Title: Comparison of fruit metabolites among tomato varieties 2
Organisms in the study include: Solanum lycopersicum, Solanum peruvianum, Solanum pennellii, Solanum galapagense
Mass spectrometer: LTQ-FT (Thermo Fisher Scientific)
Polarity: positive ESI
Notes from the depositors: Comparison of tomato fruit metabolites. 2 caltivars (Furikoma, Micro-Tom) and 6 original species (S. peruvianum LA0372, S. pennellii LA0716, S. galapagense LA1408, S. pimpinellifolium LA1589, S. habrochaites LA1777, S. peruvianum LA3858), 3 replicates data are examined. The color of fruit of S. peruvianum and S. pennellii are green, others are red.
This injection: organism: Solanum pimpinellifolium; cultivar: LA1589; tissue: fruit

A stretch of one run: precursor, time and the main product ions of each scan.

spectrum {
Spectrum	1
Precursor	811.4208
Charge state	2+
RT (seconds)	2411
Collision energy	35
|Product m/z|I(rel)|
|-----|-----|
|666.4602|13|
|680.4232|50|
|722.9922|14|
|736.9514|100|
|788.4883|22|
|793.5798|9|
|1066.4644|6|
|1164.7695|9|
|1165.5680|10|
|1166.5911|5|
}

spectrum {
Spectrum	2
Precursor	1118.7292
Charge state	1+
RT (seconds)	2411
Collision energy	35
|Product m/z|I(rel)|
|-----|-----|
|544.4107|82|
|610.1641|43|
|685.3378|44|
|793.7263|61|
|794.5583|45|
|872.1298|46|
|895.3970|58|
|956.4941|69|
|970.4799|71|
|1082.7394|100|
}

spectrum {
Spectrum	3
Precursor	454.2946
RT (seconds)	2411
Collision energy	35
|Product m/z|I(rel)|
|-----|-----|
|313.2303|80|
|345.3742|2|
|393.3435|2|
|398.0646|2|
|408.4163|2|
|426.1996|3|
|429.1112|2|
|436.0381|100|
|436.8980|2|
|445.2168|2|
}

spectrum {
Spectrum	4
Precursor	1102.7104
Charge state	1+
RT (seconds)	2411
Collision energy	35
|Product m/z|I(rel)|
|-----|-----|
|485.4045|15|
|486.3432|24|
|608.4523|15|
|647.2703|21|
|648.2892|30|
|665.2299|94|
|666.3046|100|
|892.3905|12|
|1044.3672|22|
|1084.6248|47|
}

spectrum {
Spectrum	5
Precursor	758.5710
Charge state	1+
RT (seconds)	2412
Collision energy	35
|Product m/z|I(rel)|
|-----|-----|
|351.1066|24|
|478.5259|52|
|496.3030|100|
|497.3002|18|
|501.1014|11|
|502.2886|89|
|575.3988|14|
|617.4351|17|
|721.9517|13|
|740.3350|17|
}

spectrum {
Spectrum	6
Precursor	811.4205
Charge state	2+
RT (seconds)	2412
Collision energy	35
|Product m/z|I(rel)|
|-----|-----|
|666.4843|12|
|680.2599|46|
|681.0017|16|
|722.9669|18|
|728.1219|9|
|736.8016|100|
|737.4631|33|
|788.5209|23|
|793.9749|9|
|1165.5298|16|
}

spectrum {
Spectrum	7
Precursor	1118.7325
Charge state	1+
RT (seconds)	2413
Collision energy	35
|Product m/z|I(rel)|
|-----|-----|
|647.4517|36|
|761.7281|19|
|776.5229|18|
|795.3931|48|
|826.0925|46|
|962.3916|45|
|1060.7463|50|
|1061.6985|19|
|1097.6178|100|
}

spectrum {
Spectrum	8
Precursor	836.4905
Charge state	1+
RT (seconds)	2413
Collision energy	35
|Product m/z|I(rel)|
|-----|-----|
|293.3045|26|
|505.3419|22|
|628.3992|30|
|695.3434|16|
|700.2934|16|
|766.3962|12|
|784.3100|91|
|795.1949|15|
|802.2654|100|
|818.2048|26|
}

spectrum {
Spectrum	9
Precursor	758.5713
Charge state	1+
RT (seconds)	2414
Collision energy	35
|Product m/z|I(rel)|
|-----|-----|
|480.7620|15|
|496.3663|100|
|502.4086|59|
|520.4712|14|
|568.1223|23|
|584.4456|14|
|589.4402|19|
|678.3105|18|
|705.0681|22|
|740.2952|17|
}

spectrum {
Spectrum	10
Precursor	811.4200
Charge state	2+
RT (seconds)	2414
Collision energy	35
|Product m/z|I(rel)|
|-----|-----|
|666.2177|13|
|680.2412|49|
|681.0131|20|
|722.9667|16|
|736.7898|100|
|737.5410|36|
|788.3194|19|
|793.6148|11|
|1165.5059|19|
|1222.4575|11|
}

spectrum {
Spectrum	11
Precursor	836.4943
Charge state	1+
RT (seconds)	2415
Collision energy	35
|Product m/z|I(rel)|
|-----|-----|
|293.3285|20|
|628.4129|51|
|643.5530|16|
|695.4075|19|
|750.3142|16|
|753.5731|15|
|784.4703|100|
|800.3256|16|
|802.2272|95|
|818.2455|31|
}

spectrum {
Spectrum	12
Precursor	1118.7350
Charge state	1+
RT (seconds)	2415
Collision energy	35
|Product m/z|I(rel)|
|-----|-----|
|470.0646|32|
|490.4680|98|
|501.0610|82|
|794.3306|25|
|827.4016|98|
|889.6959|43|
|938.3134|100|
|956.7836|48|
|964.3580|35|
}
